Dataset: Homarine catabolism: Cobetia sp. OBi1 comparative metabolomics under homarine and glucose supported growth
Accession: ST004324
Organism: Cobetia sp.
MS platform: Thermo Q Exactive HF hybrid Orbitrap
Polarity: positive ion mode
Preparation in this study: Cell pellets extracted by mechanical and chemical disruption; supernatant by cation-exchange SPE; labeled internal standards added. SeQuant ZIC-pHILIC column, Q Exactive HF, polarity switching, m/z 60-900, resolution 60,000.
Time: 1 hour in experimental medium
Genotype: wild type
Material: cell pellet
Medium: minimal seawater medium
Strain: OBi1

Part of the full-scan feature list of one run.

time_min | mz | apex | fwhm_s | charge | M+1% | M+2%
0.06 | 214.089 | 6.2e7 | 4 | 1 | 11 | 4
0.06 | 158.027 | 5.6e6 | 4 | 1 | 6 | 4
0.06 | 141.000 | 1.6e6 | 4 | 1 | 6 | 4
0.06 | 105.045 | 5.9e5 | 3 | - | - | -
0.06 | 77.039 | 3.2e5 | 5 | - | - | -
0.06 | 170.027 | 3.2e5 | 5 | - | - | -
0.06 | 71.050 | 1.8e5 | 5 | - | - | -
0.07 | 231.116 | 7.8e6 | 4 | 1 | 11 | 4
0.07 | 118.065 | 7.6e6 | 3 | - | - | -
0.07 | 123.055 | 4.9e6 | 3 | - | - | -
0.07 | 228.069 | 2.0e6 | 4 | 1 | 10 | -
0.07 | 95.050 | 1.9e6 | 5 | - | - | -
0.07 | 61.040 | 1.8e6 | 3 | - | - | -
0.07 | 95.061 | 1.2e6 | 3 | - | - | -
0.07 | 124.087 | 9.7e5 | 4 | - | - | -
0.07 | 102.092 | 9.7e5 | 4 | - | - | -
0.07 | 212.074 | 8.7e5 | 5 | - | - | -
0.07 | 100.076 | 6.6e5 | 13 | - | - | -
0.07 | 230.085 | 6.3e5 | 4 | - | - | -
0.07 | 89.035 | 5.1e5 | 5 | - | - | -
0.07 | 210.058 | 4.6e5 | 4 | - | - | -
0.07 | 149.023 | 3.6e5 | 5 | - | - | -
0.07 | 163.133 | 2.8e5 | 6 | - | - | -
0.07 | 226.053 | 2.7e5 | 6 | - | - | -
0.07 | 84.045 | 2.7e5 | 4 | - | - | -
0.07 | 99.056 | 1.8e5 | 5 | - | - | -
0.07 | 110.072 | 1.6e5 | 5 | - | - | -
0.07 | 124.039 | 1.4e5 | 8 | - | - | -
0.07 | 103.087 | 1.3e5 | 3 | - | - | -
0.07 | 84.056 | 1.1e5 | 4 | - | - | -
0.09 | 74.097 | 1.0e8 | 3 | 1 | 4 | -
0.09 | 113.108 | 8.7e7 | 3 | - | - | -
0.09 | 111.092 | 8.5e7 | 3 | 1 | 6 | -
0.09 | 139.123 | 3.7e7 | 3 | - | - | -
0.09 | 72.081 | 3.7e7 | 4 | 1 | 4 | -
0.09 | 115.123 | 3.5e7 | 3 | - | - | -
0.09 | 157.134 | 2.0e7 | 3 | - | - | -
0.09 | 96.081 | 1.9e7 | 3 | - | - | -
0.09 | 88.076 | 1.6e7 | 3 | 1 | 4 | -
0.09 | 114.092 | 1.0e7 | 3 | 1 | 6 | -
0.09 | 184.181 | 9.2e6 | 3 | - | - | -
0.09 | 112.076 | 7.8e6 | 3 | 1 | 6 | -
0.09 | 132.102 | 7.8e6 | 3 | 1 | 6 | -
0.09 | 98.097 | 6.3e6 | 3 | - | - | -
0.09 | 116.107 | 6.1e6 | 3 | - | - | -
0.09 | 100.113 | 4.5e6 | 3 | - | - | -
0.09 | 158.165 | 4.0e6 | 3 | - | - | -
0.09 | 130.086 | 4.0e6 | 3 | - | - | -
0.09 | 70.066 | 3.1e6 | 3 | 1 | 4 | -
0.09 | 102.128 | 2.4e6 | 3 | 1 | 6 | -
0.09 | 140.107 | 2.1e6 | 3 | - | - | -
0.09 | 156.150 | 1.6e6 | 3 | - | - | -
0.09 | 97.076 | 1.6e6 | 3 | - | - | -
0.09 | 60.045 | 1.6e6 | 4 | 1 | 9 | -
0.09 | 131.118 | 1.4e6 | 17 | 1 | 7 | -
0.09 | 158.118 | 1.0e6 | 3 | - | - | -
0.09 | 86.061 | 8.9e5 | 4 | 1 | 4 | -
0.09 | 160.133 | 7.2e5 | 3 | - | - | -
0.09 | 144.138 | 6.3e5 | 3 | - | - | -
0.09 | 125.108 | 6.0e5 | 4 | - | - | -
0.09 | 85.077 | 5.9e5 | 11 | 1 | 7 | -
0.09 | 142.123 | 4.6e5 | 3 | - | - | -
0.09 | 174.113 | 4.5e5 | 4 | - | - | -
0.09 | 90.092 | 4.4e5 | 3 | - | - | -
0.09 | 155.118 | 4.4e5 | 3 | - | - | -
0.09 | 93.022 | 4.2e5 | 12 | - | - | -
0.09 | 126.128 | 3.0e5 | 3 | - | - | -
0.09 | 86.097 | 2.9e5 | 3 | - | - | -
0.09 | 75.094 | 2.7e5 | 3 | - | - | -
0.09 | 172.097 | 2.7e5 | 3 | - | - | -
0.09 | 129.102 | 2.7e5 | 3 | - | - | -
0.09 | 122.097 | 2.5e5 | 3 | - | - | -
0.09 | 137.107 | 2.2e5 | 4 | - | - | -
0.09 | 145.097 | 2.1e5 | 3 | - | - | -
0.09 | 84.081 | 2.1e5 | 6 | - | - | -
0.09 | 127.123 | 1.8e5 | 3 | - | - | -
0.09 | 128.143 | 1.7e5 | 4 | - | - | -
0.09 | 73.077 | 1.7e5 | 5 | - | - | -
0.09 | 143.118 | 1.6e5 | 4 | - | - | -
0.09 | 171.149 | 1.5e5 | 42 | - | - | -
0.09 | 109.076 | 1.3e5 | 6 | - | - | -
0.09 | 91.042 | 1.1e5 | 5 | - | - | -
0.09 | 172.145 | 1.1e5 | 3 | - | - | -
0.11 | 94.066 | 5.8e5 | 13 | - | - | -
0.11 | 80.050 | 4.2e5 | 15 | - | - | -
0.11 | 99.092 | 3.7e5 | 4 | - | - | -
0.11 | 89.108 | 3.6e5 | 91 | - | - | -
0.11 | 164.067 | 3.5e5 | 4 | - | - | -
0.11 | 324.077 | 2.4e5 | 9 | - | - | -
0.11 | 128.954 | 2.0e5 | 4 | - | - | -
0.11 | 117.139 | 1.6e5 | 5 | - | - | -
0.12 | 143.082 | 5.7e5 | 13 | - | - | -
0.12 | 149.014 | 1.8e5 | 25 | - | - | -
0.12 | 164.921 | 1.3e5 | 3 | - | - | -
0.12 | 142.939 | 1.1e5 | 5 | - | - | -
0.12 | 166.015 | 1.0e5 | 3 | - | - | -
0.14 | 84.064 | 1.2e5 | 6 | - | - | -
0.15 | 194.085 | 2.0e5 | 16 | 1 | 9 | 6
0.17 | 296.046 | 2.9e6 | 45 | 1 | 4 | -
0.17 | 341.104 | 7.2e5 | 45 | 1 | 7 | -
0.17 | 284.197 | 2.7e5 | 16 | 1 | 14 | -
0.17 | 269.035 | 2.3e5 | 34 | - | - | -
0.17 | 339.265 | 1.3e5 | 17 | 1 | 24 | -
0.17 | 144.077 | 1.1e5 | 304 | - | - | -
0.24 | 309.041 | 3.7e5 | 90 | - | - | -
0.24 | 354.099 | 1.4e5 | 88 | 1 | 7 | -
1.37 | 752.544 | 1.4e5 | 6 | 1 | 44 | 12
1.37 | 738.528 | 1.1e5 | 5 | 1 | 39 | 13
1.42 | 690.507 | 1.0e5 | 8 | 1 | 37 | 14
1.54 | 415.212 | 1.4e5 | 11 | 1 | 29 | -
1.56 | 460.270 | 3.2e5 | 10 | 1 | 34 | 6
1.56 | 432.238 | 3.2e5 | 11 | 1 | 26 | 4
1.56 | 473.265 | 1.2e5 | 10 | 1 | 27 | -
1.77 | 322.186 | 1.5e5 | 7 | 1 | 17 | -
1.82 | 244.191 | 5.4e5 | 7 | 1 | 13 | -
1.82 | 226.180 | 4.4e5 | 7 | 1 | 14 | -
1.82 | 289.249 | 3.4e5 | 7 | 1 | 18 | -
1.92 | 302.196 | 1.0e5 | 8 | 1 | 16 | -
1.94 | 344.228 | 1.2e5 | 9 | 1 | 17 | -
2.00 | 300.202 | 1.0e5 | 7 | 1 | 13 | 7
2.07 | 239.149 | 1.3e5 | 7 | 1 | 10 | -
2.09 | 106.087 | 1.0e5 | 13 | - | - | -
2.18 | 195.123 | 5.5e5 | 6 | 1 | 8 | -
2.18 | 212.149 | 1.2e5 | 6 | - | - | -
2.26 | 239.139 | 2.8e5 | 7 | 1 | 15 | -
2.26 | 202.180 | 2.6e5 | 6 | 1 | 11 | -
2.28 | 151.097 | 4.7e5 | 4 | - | - | -
2.28 | 168.123 | 3.5e5 | 4 | - | - | -
2.28 | 359.243 | 2.4e5 | 4 | 1 | 38 | -
2.28 | 314.185 | 2.2e5 | 4 | - | - | -
2.28 | 135.097 | 1.4e5 | 4 | - | - | -
2.28 | 170.118 | 1.2e5 | 5 | - | - | -
2.28 | 192.096 | 1.1e5 | 3 | - | - | -
2.30 | 98.072 | 2.1e5 | 4 | - | - | -
2.30 | 124.087 | 1.9e5 | 6 | - | - | -
2.30 | 625.314 | 1.5e5 | 22 | 1 | 32 | -
2.30 | 190.107 | 1.4e5 | 86 | 1 | 11 | -
2.31 | 104.071 | 1.3e6 | 241 | 1 | 4 | -
2.31 | 171.113 | 6.9e5 | 302 | 1 | 8 | -
2.31 | 125.071 | 1.1e5 | 15 | - | - | -
2.38 | 212.095 | 1.7e6 | 311 | - | - | -
2.38 | 234.077 | 2.1e5 | 168 | - | - | -
2.43 | 113.071 | 4.0e5 | 293 | - | - | -
2.45 | 146.980 | 8.8e5 | 128 | 1 | 4 | -
2.45 | 233.915 | 3.0e5 | 38 | 1 | 6 | 88
2.45 | 106.087 | 1.4e5 | 99 | 1 | 5 | -
2.46 | 118.086 | 2.4e6 | 311 | - | - | -
2.46 | 144.982 | 2.0e6 | 129 | - | - | -
2.46 | 353.936 | 2.3e5 | 158 | 1 | 5 | -
2.46 | 213.099 | 1.2e5 | 304 | - | - | -
2.53 | 96.045 | 1.7e5 | 17 | - | - | -
2.53 | 355.934 | 9.8e4 | 159 | - | - | -
2.65 | 123.055 | 9.9e4 | 21 | - | - | -
2.87 | 167.093 | 5.7e5 | 31 | - | - | -
2.96 | 168.096 | 1.3e5 | 31 | 1 | 6 | 39
3.06 | 118.065 | 1.8e5 | 7 | - | - | -
3.20 | 74.061 | 1.2e5 | 143 | - | - | -
3.35 | 118.065 | 2.8e5 | 38 | - | - | -
3.43 | 171.084 | 1.8e6 | 22 | 1 | 7 | -
3.43 | 153.074 | 9.3e5 | 22 | 1 | 7 | -
3.52 | 265.004 | 1.7e5 | 212 | - | - | -
3.55 | 170.081 | 4.8e5 | 14 | - | - | -
3.55 | 124.039 | 1.5e5 | 39 | 1 | 7 | -
3.65 | 252.109 | 1.2e6 | 29 | 1 | 11 | 1
3.65 | 250.988 | 1.0e6 | 218 | - | - | -
3.65 | 136.062 | 4.7e5 | 29 | 1 | 6 | -
3.65 | 268.014 | 1.7e5 | 215 | - | - | -
3.67 | 154.098 | 1.6e5 | 27 | 1 | 8 | -
3.67 | 277.111 | 1.4e5 | 35 | - | - | -
3.72 | 150.113 | 2.2e5 | 19 | 1 | 8 | -
3.73 | 276.108 | 1.2e6 | 36 | - | - | -
3.73 | 322.169 | 1.2e5 | 28 | - | - | -
3.77 | 138.055 | 1.5e5 | 58 | 1 | 9 | -
3.79 | 321.166 | 8.6e5 | 30 | - | - | -
3.80 | 118.065 | 2.1e5 | 28 | - | - | -
3.80 | 334.161 | 1.1e5 | 35 | - | - | -
3.87 | 230.248 | 1.1e5 | 16 | 1 | 15 | -
3.89 | 181.127 | 1.2e5 | 8 | 1 | 11 | -
3.94 | 191.049 | 2.1e5 | 47 | 1 | 7 | 5
4.02 | 87.092 | 2.0e5 | 11 | - | - | -
4.13 | 87.092 | 2.1e5 | 12 | - | - | -
4.31 | 112.062 | 1.4e5 | 11 | - | - | -
4.33 | 118.065 | 3.9e5 | 16 | - | - | -
4.45 | 87.092 | 2.4e5 | 62 | - | - | -
4.48 | 383.153 | 1.9e5 | 36 | 1 | 14 | -
4.64 | 268.104 | 1.8e7 | 32 | 1 | 11 | 1
4.64 | 273.089 | 2.3e6 | 32 | 1 | 11 | 1
4.64 | 269.102 | 1.8e5 | 34 | - | - | -
4.66 | 563.143 | 1.0e5 | 35 | - | - | -
4.69 | 220.118 | 1.8e5 | 68 | - | - | -
4.69 | 274.274 | 1.3e5 | 313 | - | - | -
4.71 | 130.159 | 1.5e5 | 324 | - | - | -
4.74 | 233.915 | 1.3e5 | 47 | - | - | -
4.76 | 141.047 | 6.0e5 | 30 | - | - | -
4.76 | 119.035 | 1.5e5 | 28 | 1 | 6 | -
4.81 | 62.061 | 2.5e5 | 42 | - | - | -
4.86 | 136.062 | 2.7e7 | 26 | 1 | 5 | -
4.86 | 137.059 | 4.9e5 | 25 | - | - | -
4.86 | 386.042 | 2.0e5 | 24 | - | - | -
4.92 | 118.065 | 3.3e5 | 32 | - | - | -
